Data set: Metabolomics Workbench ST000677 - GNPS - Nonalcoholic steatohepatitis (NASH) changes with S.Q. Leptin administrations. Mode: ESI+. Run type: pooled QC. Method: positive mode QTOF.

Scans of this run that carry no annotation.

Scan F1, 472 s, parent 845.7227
#m/z  Height
184.0729  15
787.5902  3
787.6694  100
845.7128  21

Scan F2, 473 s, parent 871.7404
#m/z  Height
184.0728  14
813.6848  100
871.7364  20

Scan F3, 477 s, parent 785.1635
#m/z  Height
184.0721  21
236.2354  3
264.2673  34
574.6060  2
586.5914  10
601.5015  2
604.6029  61
605.6098  10
622.6140  9
623.6356  3
725.5259  2
766.6569  100
767.6526  33

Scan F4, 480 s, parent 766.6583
#m/z  Height
184.0730  92
236.2355  32
264.2744  36
291.2322  22
480.3424  11
579.5225  6
580.5202  12
580.5342  25
581.5436  98
586.5919  8
625.5002  12
625.5251  12
707.4839  17
707.5252  9
766.6676  100

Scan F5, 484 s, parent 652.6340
#m/z  Height
59.0622  8
59.0719  2
123.1162  1
137.1377  3
245.2265  1
263.2354  12
337.2717  7
353.2763  4
353.2913  2
355.2847  58
355.3203  3
379.2852  42
381.2998  6
407.2994  3
407.3187  9
409.3241  3
435.3478  18
437.3491  1
465.4006  5
491.4099  3
519.4361  12
519.4636  1
547.4676  12
575.4965  12
575.5218  8
576.5543  1
617.5494  18
617.5697  5
634.5934  5
634.6256  3
635.5202  5
643.5231  3
652.6301  100

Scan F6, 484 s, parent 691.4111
#m/z  Height
301.1406  31
413.2635  100
691.4122  26

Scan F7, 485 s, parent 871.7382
#m/z  Height
184.0721  13
812.5672  3
813.6826  100
871.7291  23

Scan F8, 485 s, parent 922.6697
#m/z  Height
301.1432  3
302.1484  1
577.5187  1
627.4604  1
643.5282  15
644.5312  33
739.5884  1
739.6181  1
824.6792  1
863.5895  10
864.6517  1
919.7367  1
922.6669  100

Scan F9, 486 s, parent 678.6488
#m/z  Height
59.0629  10
221.1266  1
245.2158  1
379.2848  8
379.3067  2
381.3006  9
383.3188  4
489.3886  4
491.4048  2
580.5032  1
580.5486  3
580.5797  1
601.5071  4
601.5410  3
602.5712  1
602.6076  3
660.6071  3
661.4551  4
661.5259  1
676.4702  1
678.6458  100

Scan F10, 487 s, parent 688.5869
#m/z  Height
131.0831  4
149.0228  7
215.1787  4
217.1948  3
280.1643  9
283.0546  6
313.2426  6
315.2672  7
339.2902  28
341.0037  2
341.3026  19
343.0179  9
344.0233  2
345.0240  2
358.0858  2
367.3161  9
367.3377  2
387.2861  9
389.2923  9
389.3055  2
392.2714  3
415.3242  9
431.1043  13
433.0951  11
653.5215  11
653.5526  84
671.5640  100
671.6025  14
688.5811  100

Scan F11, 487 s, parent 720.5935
#m/z  Height
100.1100  4
184.0727  23
313.1390  3
321.2028  3
321.2165  3
369.3537  7
579.5344  100
660.4876  23
660.5234  3
662.5054  3
685.5474  2
685.5806  2

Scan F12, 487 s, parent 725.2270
#m/z  Height
59.0621  20
414.3109  27
542.4977  81
643.5118  100
643.5381  33
666.4904  34
725.2249  100

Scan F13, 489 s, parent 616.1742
#m/z  Height
498.1385  10
557.1517  18
557.1772  2
557.2022  9
616.1822  100

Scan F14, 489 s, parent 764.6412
#m/z  Height
102.1264  3
184.0730  10
186.0836  3
282.2767  9
306.2775  5
340.2818  2
385.2673  5
465.3499  2
467.3659  13
467.3879  4
491.3727  33
493.4001  5
551.5103  4
575.5031  27
575.5363  4
579.5360  100
603.5425  6
640.6107  4
663.4731  3
705.4783  6
747.5956  4

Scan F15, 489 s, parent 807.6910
#m/z  Height
184.0723  4
185.0763  1
594.6298  1
600.6145  1
602.5278  2
624.4880  1
624.5142  2
624.5687  2
624.5967  1
624.6321  5
748.5004  3
748.5421  3
748.6124  17
772.6384  1
804.9897  1
805.1258  1
807.6854  100

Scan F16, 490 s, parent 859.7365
#m/z  Height
184.0723  12
801.6843  100
859.7274  27

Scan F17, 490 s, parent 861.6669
#m/z  Height
184.0734  7
185.0757  1
678.6154  5
764.5969  2
785.6990  1
801.5595  1
802.5710  2
802.6453  14
802.7137  1
803.6939  47
823.6168  1
823.6511  3
823.6783  3
824.6632  1
824.6865  2
831.6352  1
861.6608  100

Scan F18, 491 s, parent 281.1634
#m/z  Height
121.0284  3
122.0326  2
123.0349  3
149.0231  50
150.0258  83
151.0279  100
205.0838  4
206.0881  9
207.0894  17
281.1627  28

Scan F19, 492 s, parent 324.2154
#m/z  Height
86.0987  2
87.0452  2
131.0743  2
149.0234  42
205.0841  20
205.0942  4
279.0956  2
279.1564  52
324.2168  100

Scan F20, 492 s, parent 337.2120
#m/z  Height
59.0622  100
279.0965  8
337.2127  50

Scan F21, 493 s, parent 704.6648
#m/z  Height
59.0629  8
184.0720  15
185.0748  3
317.2040  1
336.2287  2
369.3500  6
370.3503  4
407.3148  3
585.3074  2
628.5630  1
628.5939  2
646.5776  1
646.6087  2
687.5458  1
704.6655  100

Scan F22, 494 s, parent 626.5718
#m/z  Height
313.2742  3
327.2868  20
339.2875  18
341.3018  2
353.3047  4
591.5302  100
609.5435  6
626.5715  34

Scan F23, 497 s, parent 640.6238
#m/z  Height
60.0461  1
123.1207  1
224.2441  1
264.2697  1
272.2570  2
282.2851  1
297.2755  1
300.2859  2
318.2964  1
338.2690  2
339.2715  2
340.2902  2
340.3074  1
340.3503  2
341.2984  5
341.3130  1
604.5643  3
604.6025  1
604.6302  2
605.5497  26
622.6128  32
622.6632  1
623.2854  1
623.3033  1
638.5916  1
640.6180  100

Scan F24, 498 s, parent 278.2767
#m/z  Height
54.9883  3
98.9770  35
107.0689  6
149.0225  90
158.0103  100
205.0825  41
243.0793  6
243.1233  6
261.1252  13
261.1480  6
261.2456  9

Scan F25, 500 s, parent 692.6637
#m/z  Height
59.0629  6
301.1414  18
302.1388  8
302.1530  4
413.2638  44
414.2683  66
616.5953  3
692.6660  100

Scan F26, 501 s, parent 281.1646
#m/z  Height
121.0280  2
122.0309  3
123.0307  3
149.0228  53
150.0260  82
151.0276  100
205.0843  3
206.0880  7
207.0920  17
281.1656  21

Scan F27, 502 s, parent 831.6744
#m/z  Height
184.0730  11
185.0816  2
186.0792  1
632.6140  1
640.6105  1
641.6201  1
648.5018  1
651.6514  1
654.6163  1
655.6309  1
669.6473  3
669.6774  1
765.5982  2
766.5803  1
766.6103  2
772.4852  2
772.5237  1
772.5728  1
773.6301  3
773.6646  3
774.6121  1
778.6178  3
779.6207  1
788.5701  3
813.5705  1
823.6669  6
823.7186  2
824.6439  4
824.6763  1
824.7021  4
825.6531  3
825.6835  3
825.7079  2
827.6506  1
828.9708  1
831.6857  100

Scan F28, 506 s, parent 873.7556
#m/z  Height
184.0731  13
815.7003  100
873.7485  23

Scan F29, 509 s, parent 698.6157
#m/z  Height
147.1160  2
161.1321  2
277.2160  3
295.2265  10
369.3514  100
663.5729  14
698.6071  97

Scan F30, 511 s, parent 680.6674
#m/z  Height
59.0624  11
263.2373  1
369.3609  1
381.3002  6
383.3142  10
407.3167  6
409.3291  2
435.3434  3
439.2046  1
463.3783  2
491.4104  1
493.4257  1
495.2661  5
519.4423  2
547.4763  3
551.3344  5
575.5060  8
603.5402  1
604.6058  4
607.3900  9
663.4545  36
680.6645  100

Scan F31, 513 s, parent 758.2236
#m/z  Height
147.0653  2
184.0722  1
207.0314  1
221.0833  3
266.9982  1
281.0511  16
295.1030  1
326.9655  1
341.0176  8
355.0688  5
415.0360  5
429.0878  9
503.1076  14
741.1948  1
755.8064  1
758.2214  100

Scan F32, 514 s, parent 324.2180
#m/z  Height
121.0216  3
149.0212  56
205.0849  27
279.1588  61
289.2083  2
324.2171  100

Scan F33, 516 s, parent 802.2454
#m/z  Height
59.0610  8
125.0078  3
184.0726  100
219.1780  4
619.4622  4
783.6799  5

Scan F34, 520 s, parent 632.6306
#m/z  Height
263.2570  3
264.2534  1
266.2843  10
268.3015  2
284.2849  2
284.3000  2
331.3398  1
349.3480  1
366.3767  1
441.3130  1
583.3401  1
614.6227  19
632.6352  100

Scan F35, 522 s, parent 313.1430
#m/z  Height
91.0556  69
121.0248  3
149.0227  100
205.0881  27
295.2257  4
313.1443  64

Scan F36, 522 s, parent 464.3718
#m/z  Height
74.0977  82
149.0206  2
184.0706  3
207.0305  3
341.0288  5
343.0112  4
429.0968  8
429.3665  6
434.3361  14
434.3549  5
464.3755  100

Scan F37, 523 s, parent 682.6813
#m/z  Height
59.0627  9
88.1115  4
264.2768  9
265.2713  8
282.2789  2
369.3575  5
370.3659  3
411.3433  3
411.3595  3
437.3583  4
437.3826  3
439.3735  3
439.3955  4
465.3904  29
465.4209  4
493.4220  22
496.2757  8
497.2807  9
521.4456  5
552.3284  10
553.3422  3
589.6068  4
601.5923  5
601.6212  5
608.3969  5
609.3812  15
619.6180  34
619.6468  15
620.6275  3
636.6346  2
637.6368  23
647.5867  8
664.4929  5
665.4554  90
665.5059  2
682.6859  100

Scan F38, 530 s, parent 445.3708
#m/z  Height
57.0708  3
59.0609  2
107.0847  1
111.1195  2
137.0568  3
139.0739  24
139.1128  15
165.0568  17
167.0809  18
185.1170  30
186.1241  16
203.1073  4
205.1268  2
263.2022  5
289.2817  7
301.1399  35
307.2929  15
307.3070  15
315.2607  10
341.0191  50
385.3338  11
427.3568  34
428.3808  66
429.0793  27
445.3769  100

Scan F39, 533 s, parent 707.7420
#m/z  Height
83.0878  6
88.1119  39
184.0735  18
317.1129  8
317.1996  4
411.3447  9
429.2196  14
429.2455  100
523.5130  42
524.4822  48
590.6508  17
630.5170  6
630.5365  17
648.5419  49
672.5926  29
672.6246  11
690.4551  18
690.7073  77

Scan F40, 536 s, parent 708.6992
#m/z  Height
59.0627  15
263.2365  1
264.2664  1
409.3296  8
411.3458  12
435.3446  9
437.3631  2
463.3769  4
465.4016  1
491.4050  3
493.4196  1
519.4389  2
521.4562  2
547.4707  3
575.5036  12
603.5135  1
603.5430  2
632.6338  6
650.6453  1
691.5829  1
708.6929  100
